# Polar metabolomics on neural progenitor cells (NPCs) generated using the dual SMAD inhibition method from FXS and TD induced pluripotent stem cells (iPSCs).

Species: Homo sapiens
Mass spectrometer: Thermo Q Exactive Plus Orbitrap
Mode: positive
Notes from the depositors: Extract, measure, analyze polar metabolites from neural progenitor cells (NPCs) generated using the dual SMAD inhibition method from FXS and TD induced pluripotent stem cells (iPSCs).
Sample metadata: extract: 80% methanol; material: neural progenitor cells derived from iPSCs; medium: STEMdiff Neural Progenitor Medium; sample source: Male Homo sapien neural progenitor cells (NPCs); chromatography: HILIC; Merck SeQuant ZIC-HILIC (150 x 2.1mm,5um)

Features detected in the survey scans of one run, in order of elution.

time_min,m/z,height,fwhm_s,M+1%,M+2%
7.01,164.093,7.0e4,47,-,-
7.01,172.120,6.6e4,13,-,-
7.01,161.082,6.0e4,39,-,-
7.01,169.097,5.8e4,39,-,-
7.01,322.910,5.5e4,20,-,-
7.01,168.946,5.4e4,11,-,-
7.01,150.066,5.1e4,33,-,-
7.01,201.123,4.9e4,13,-,-
7.01,186.008,4.9e4,19,-,-
7.01,273.189,3.8e4,9,-,-
7.03,125.038,1.6e5,36,-,-
7.03,238.180,8.1e4,47,-,-
7.03,284.135,7.0e4,19,-,-
7.03,191.093,5.1e4,36,-,-
7.03,141.077,5.0e4,20,-,-
7.06,139.018,2.4e5,49,-,-
7.06,146.113,2.2e5,13,-,-
7.06,269.099,1.2e5,54,-,-
7.06,371.113,1.2e5,11,-,-
7.06,105.074,6.4e4,43,-,-
7.06,194.154,5.4e4,16,-,-
7.06,178.098,5.2e4,31,-,-
7.06,101.035,5.1e4,37,-,-
7.06,150.091,5.0e4,29,-,-
7.06,115.095,4.3e4,10,-,-
7.06,218.027,4.3e4,11,-,-
7.06,365.207,4.2e4,16,-,-
7.08,163.112,3.1e5,7,-,-
7.08,344.134,1.2e5,9,-,-
7.08,200.201,8.0e4,43,-,-
7.08,135.092,6.4e4,16,-,-
7.08,143.040,6.2e4,29,-,-
7.08,130.123,6.0e4,24,-,-
7.08,366.116,5.9e4,6,-,-
7.08,160.133,5.7e4,9,-,-
7.08,210.017,5.4e4,17,-,-
7.08,225.196,5.1e4,24,-,-
7.08,142.159,4.5e4,23,-,-
7.08,207.138,4.1e4,13,-,-
7.10,544.457,6.6e4,39,-,-
